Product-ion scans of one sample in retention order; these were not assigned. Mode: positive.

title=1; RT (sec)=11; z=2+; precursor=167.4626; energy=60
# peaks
149.940,526
144.966,336
142.981,242
131.974,335
122.965,513
116.966,999
107.906,367
90.948,475
90.904,901
84.960,191
80.946,382
72.938,803
55.935,690
53.940,287

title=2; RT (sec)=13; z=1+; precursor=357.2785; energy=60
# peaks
357.277,999
218.235,447
175.038,420
161.132,401
121.102,516
119.086,936
107.086,607
105.070,920
95.086,883
93.070,629
91.055,529
81.071,953
79.055,881
67.055,842

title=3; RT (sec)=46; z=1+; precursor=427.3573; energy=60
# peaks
246.802,683
235.220,657
180.801,633
172.873,578
147.117,824
119.086,971
105.070,724
81.071,999

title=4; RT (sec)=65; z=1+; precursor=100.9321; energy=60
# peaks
96.020,93
95.019,111
83.050,130
83.015,124
82.014,196
79.007,96
78.010,506
77.009,720
60.996,157
59.999,648
59.931,103
59.050,118
58.999,999
55.055,406

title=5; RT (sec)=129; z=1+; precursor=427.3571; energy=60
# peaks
264.770,635
239.140,623
131.095,610
119.086,999
105.070,769
79.055,775
67.055,733

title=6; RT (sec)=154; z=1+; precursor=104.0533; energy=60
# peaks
61.011,999
56.050,311

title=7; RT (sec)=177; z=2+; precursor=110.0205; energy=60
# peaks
131.974,268
113.964,654
98.512,48
96.010,214
90.948,87
88.005,30
87.506,57
87.005,999
77.999,36
72.938,172

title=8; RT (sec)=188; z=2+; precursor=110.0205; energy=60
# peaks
131.974,271
113.964,689
98.513,51
96.010,229
90.948,93
87.506,51
87.005,999
77.999,40
72.938,158

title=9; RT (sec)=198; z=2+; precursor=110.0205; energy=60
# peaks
131.974,289
113.964,750
98.513,49
96.010,217
90.948,94
87.506,56
87.005,999
77.999,42
72.938,205
55.935,32

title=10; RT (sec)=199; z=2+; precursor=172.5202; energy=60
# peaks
162.055,220
149.940,133
148.977,978
131.974,104
130.966,430
125.961,689
113.964,146
107.951,631
90.948,182
90.904,315
89.940,552
72.938,694
71.930,999
55.935,170

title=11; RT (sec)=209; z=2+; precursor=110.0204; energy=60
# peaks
131.974,272
113.964,799
98.513,62
96.010,208
90.948,100
87.506,46
87.005,999
77.999,37
72.938,217

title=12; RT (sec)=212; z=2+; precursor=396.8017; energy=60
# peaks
228.160,32
209.165,78
115.095,39
114.092,999
113.108,75
96.081,214
79.055,125
72.082,55
69.071,161

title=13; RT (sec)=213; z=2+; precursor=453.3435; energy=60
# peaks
435.333,33
322.249,38
228.160,56
226.191,40
209.165,112
115.095,44
114.092,999
113.108,80
96.081,258
84.081,31
79.055,136
69.071,164

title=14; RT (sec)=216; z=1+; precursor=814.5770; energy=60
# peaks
814.574,999
526.818,78
169.794,77
168.841,70
80.875,63

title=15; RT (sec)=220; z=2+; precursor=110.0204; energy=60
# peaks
131.974,339
113.964,881
98.513,103
96.010,272
90.948,109
87.506,40
87.005,999
77.999,52
72.938,245

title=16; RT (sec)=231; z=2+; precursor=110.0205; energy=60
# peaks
131.974,270
115.964,33
113.964,716
98.513,82
97.010,38
96.010,206
90.948,93
88.005,34
87.506,61
87.005,999
77.999,38
72.938,200

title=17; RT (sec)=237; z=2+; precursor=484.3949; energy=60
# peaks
439.870,494
439.369,998
119.086,502
112.112,855
112.076,999
107.086,620
105.070,930
95.086,519
93.070,608
91.055,827
84.081,928
81.071,735
79.055,611
72.082,520

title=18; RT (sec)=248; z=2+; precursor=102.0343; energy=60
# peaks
88.024,215
79.018,216
76.516,233
74.097,52
74.061,43
67.511,301
61.040,151
60.045,99
58.505,45
58.066,368
56.966,999

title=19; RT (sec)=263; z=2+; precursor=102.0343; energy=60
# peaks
88.024,210
79.018,197
76.516,192
74.097,48
74.061,41
67.511,283
61.040,114
60.045,78
58.505,41
58.066,379
56.966,999

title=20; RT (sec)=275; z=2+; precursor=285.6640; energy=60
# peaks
233.130,177
224.124,335
215.119,241
107.086,128
105.070,269
95.086,235
93.071,296
91.055,244
81.071,292
79.055,229
69.071,133
67.055,287
56.966,999
55.055,203

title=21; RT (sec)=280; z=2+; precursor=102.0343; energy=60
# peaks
88.024,209
85.521,37
79.019,225
76.516,239
74.097,60
74.061,36
67.511,283
61.049,34
61.040,141
60.045,103
58.506,53
58.066,424
56.966,999
56.050,35

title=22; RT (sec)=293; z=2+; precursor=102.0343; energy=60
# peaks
88.024,212
79.019,208
76.516,226
74.097,76
74.061,41
67.511,296
61.049,31
61.040,158
60.045,103
58.505,61
58.066,421
56.966,999

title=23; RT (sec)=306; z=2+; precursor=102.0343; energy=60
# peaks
92.304,35
88.024,160
79.019,194
76.516,222
74.097,68
67.511,273
61.040,142
60.045,94
58.505,45
58.066,486
56.966,999

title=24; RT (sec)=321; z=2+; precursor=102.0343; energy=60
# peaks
90.526,36
88.024,199
85.521,32
79.019,188
76.516,269
74.097,75
74.061,31
67.511,323
61.049,30
61.040,140
60.045,135
58.505,60
58.066,456
56.966,999

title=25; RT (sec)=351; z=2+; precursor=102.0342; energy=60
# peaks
88.024,196
79.019,205
76.516,228
74.097,93
74.061,53
67.511,260
61.049,50
61.040,174
60.045,135
58.505,55
58.066,640
56.966,999

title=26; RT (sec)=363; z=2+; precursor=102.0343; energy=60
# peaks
88.024,172
79.018,193
76.516,189
74.097,97
74.061,43
67.511,296
61.049,47
61.040,167
60.045,176
58.505,37
58.066,673
56.966,999

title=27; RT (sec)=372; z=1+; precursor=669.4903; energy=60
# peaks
669.490,999
520.733,10
250.934,9
92.303,20
74.388,47

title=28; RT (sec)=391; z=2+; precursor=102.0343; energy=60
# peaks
88.024,185
85.521,42
79.019,187
76.516,260
74.097,135
74.061,53
67.511,294
61.049,69
61.040,195
60.045,187
58.505,63
58.066,883
56.966,999

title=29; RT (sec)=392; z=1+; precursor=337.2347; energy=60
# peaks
337.234,999
225.162,46
223.151,40
145.101,44
107.086,51
105.070,64
93.070,98
91.055,81
82.043,40
81.071,88
79.055,98
69.070,48
67.055,83
55.055,89

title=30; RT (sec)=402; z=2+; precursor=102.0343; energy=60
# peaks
88.024,181
84.081,43
79.019,207
76.516,199
74.097,137
74.061,46
72.082,38
67.511,266
61.049,77
61.040,235
60.045,201
58.066,924
56.966,999
56.050,57

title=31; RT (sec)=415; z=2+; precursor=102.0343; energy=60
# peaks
88.024,186
79.019,175
76.516,190
74.097,166
74.061,49
72.082,45
67.511,257
61.049,59
61.040,207
60.045,206
58.505,67
58.066,999
56.966,976
56.050,50

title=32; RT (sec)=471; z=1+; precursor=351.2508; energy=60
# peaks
351.250,999
177.885,48
176.079,57
123.045,137
105.071,63
95.086,89
95.050,59
93.070,82
91.055,67
81.070,67
79.055,57
67.055,98
55.055,87

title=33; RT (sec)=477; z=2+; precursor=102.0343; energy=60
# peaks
88.024,94
79.019,100
76.516,76
74.097,135
67.511,94
61.049,32
61.040,172
60.045,172
58.066,999
56.966,344

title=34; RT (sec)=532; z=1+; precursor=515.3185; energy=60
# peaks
515.317,999
440.365,34
165.941,32
146.097,39
144.103,28
91.054,42
56.986,26

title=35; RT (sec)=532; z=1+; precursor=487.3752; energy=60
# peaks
487.376,999
188.070,98
171.141,44
146.096,46
146.060,92
132.081,43
118.065,91
107.086,57
105.070,45
91.055,81
81.071,42
79.055,57
67.055,43

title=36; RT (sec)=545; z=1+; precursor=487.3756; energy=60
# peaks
487.378,999
338.976,21
271.746,17
95.050,19
89.946,17
79.055,17
67.055,21
61.052,14
55.055,17

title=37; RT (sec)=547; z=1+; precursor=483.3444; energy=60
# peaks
483.344,999
436.326,18
245.833,15
87.045,19
79.055,17
67.055,12
59.050,20
57.071,14
55.055,14

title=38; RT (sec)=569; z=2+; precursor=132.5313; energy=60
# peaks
135.970,217
118.968,252
117.960,718
115.964,119
109.516,111
107.013,64
100.510,405
99.006,69
98.008,838
97.010,114
90.001,81
89.003,999
88.005,140
59.931,90

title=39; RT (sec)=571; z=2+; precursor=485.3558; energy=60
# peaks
936.765,33
578.839,35
485.360,154
219.112,56
177.112,115
133.086,372
102.068,48
92.308,56
92.303,143
89.060,999
87.045,231
85.102,67
73.029,265
71.086,220

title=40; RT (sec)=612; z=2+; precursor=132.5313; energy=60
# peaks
135.970,218
118.968,236
117.960,706
115.964,129
109.516,88
107.013,68
100.510,341
98.508,67
98.008,882
97.010,116
89.003,999
88.507,65
88.005,155
59.931,82

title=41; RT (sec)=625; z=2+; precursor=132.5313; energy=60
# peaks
135.970,219
118.968,227
117.960,677
115.964,128
109.516,118
107.013,102
100.510,310
98.509,74
98.008,999
97.010,143
90.001,79
89.003,958
88.005,110
59.931,89

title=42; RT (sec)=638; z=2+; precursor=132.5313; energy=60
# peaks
135.970,210
118.968,228
117.960,703
115.964,139
109.515,100
107.013,94
100.510,315
98.509,73
98.008,999
97.512,82
97.010,131
89.003,851
88.005,119
59.931,78

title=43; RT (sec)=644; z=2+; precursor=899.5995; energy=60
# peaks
648.420,61
608.400,310
607.396,999
463.355,64

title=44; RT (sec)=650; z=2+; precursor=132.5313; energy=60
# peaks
135.970,195
118.968,228
117.960,690
115.964,137
109.516,97
107.013,75
100.510,330
98.008,930
97.010,120
90.001,68
89.504,64
89.003,999
88.005,151
59.931,76

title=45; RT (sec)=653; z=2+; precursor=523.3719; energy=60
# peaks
495.835,128
177.112,87
133.086,492
121.065,519
118.956,75
103.055,99
95.050,288
93.070,239
92.305,274
91.055,552
89.060,999
87.045,144
85.102,305
73.029,130

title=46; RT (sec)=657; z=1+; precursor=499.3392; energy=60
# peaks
499.336,999
481.324,30
479.949,20
414.355,18

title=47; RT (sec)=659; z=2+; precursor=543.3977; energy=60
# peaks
219.113,91
133.086,416
121.101,91
109.101,72
97.102,165
95.086,219
93.070,91
92.306,303
89.060,999
87.045,389
85.102,207
83.086,110
81.070,224
79.055,101

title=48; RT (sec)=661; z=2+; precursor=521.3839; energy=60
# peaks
221.137,32
177.112,57
133.086,408
117.091,34
89.060,999
87.045,142
85.102,141
81.070,39
73.066,63
73.029,331

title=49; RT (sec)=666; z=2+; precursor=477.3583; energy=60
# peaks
177.112,128
133.086,427
124.081,35
102.068,70
92.307,33
92.302,37
89.060,999
87.045,151
85.102,145
73.029,323
71.086,215
69.071,31

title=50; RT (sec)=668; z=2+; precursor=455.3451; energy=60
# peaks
177.112,109
133.086,352
124.081,43
102.068,96
95.086,36
92.305,133
89.060,999
87.045,130
85.102,149
73.066,59
73.029,384
71.086,304
69.071,53
67.055,41

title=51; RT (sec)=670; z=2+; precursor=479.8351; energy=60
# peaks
911.402,141
677.466,132
613.342,252
421.244,134
182.103,124
169.063,123
137.059,132
133.086,485
92.303,491
91.055,235
89.060,999
85.102,158
81.071,134
71.086,256

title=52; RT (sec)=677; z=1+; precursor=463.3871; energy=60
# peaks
463.386,999
274.792,14
147.130,16
107.070,14
89.060,22
81.070,14
73.029,17
59.088,13
57.071,13
55.055,12

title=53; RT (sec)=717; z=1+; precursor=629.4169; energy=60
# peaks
629.421,999
549.191,160
349.234,301
341.171,185
320.314,173
234.117,140
200.047,149
133.101,155
113.022,146
89.060,248
87.953,133
81.071,149
59.050,126
57.071,153

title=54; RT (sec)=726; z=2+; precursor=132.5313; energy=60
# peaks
135.970,207
118.968,219
117.960,628
115.964,107
109.516,105
107.013,73
100.510,392
98.008,862
97.512,79
97.010,122
89.503,72
89.003,999
88.507,84
88.005,128

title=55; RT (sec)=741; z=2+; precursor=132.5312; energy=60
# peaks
135.970,232
118.968,227
117.960,741
115.964,138
109.516,116
100.510,325
98.008,885
97.512,75
97.010,116
90.001,80
89.503,83
89.003,999
88.005,130
59.931,72

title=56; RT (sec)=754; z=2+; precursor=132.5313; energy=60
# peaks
135.970,232
118.968,230
117.960,724
115.964,140
109.516,110
107.013,80
100.510,341
98.008,894
97.512,75
97.010,123
89.003,999
88.507,71
88.005,147
59.931,78

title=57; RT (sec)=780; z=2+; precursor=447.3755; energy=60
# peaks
447.380,391
429.369,221
166.094,386
165.091,999
164.084,180
137.095,172
136.088,87
121.065,192
119.086,92
109.101,113
107.967,447
91.055,99
69.071,89
67.055,159

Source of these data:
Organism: Rattus norvegicus
Acquired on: Thermo Q Exactive Orbitrap
Preparation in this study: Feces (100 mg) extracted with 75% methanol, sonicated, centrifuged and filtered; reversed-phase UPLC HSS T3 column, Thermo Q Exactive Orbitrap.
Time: 2 weeks
Health: CCl4-induced liver fibrosis
Treatment: Rhododendron molle extract
Material: feces
Dose: 0.315 g/kg body weight
Project: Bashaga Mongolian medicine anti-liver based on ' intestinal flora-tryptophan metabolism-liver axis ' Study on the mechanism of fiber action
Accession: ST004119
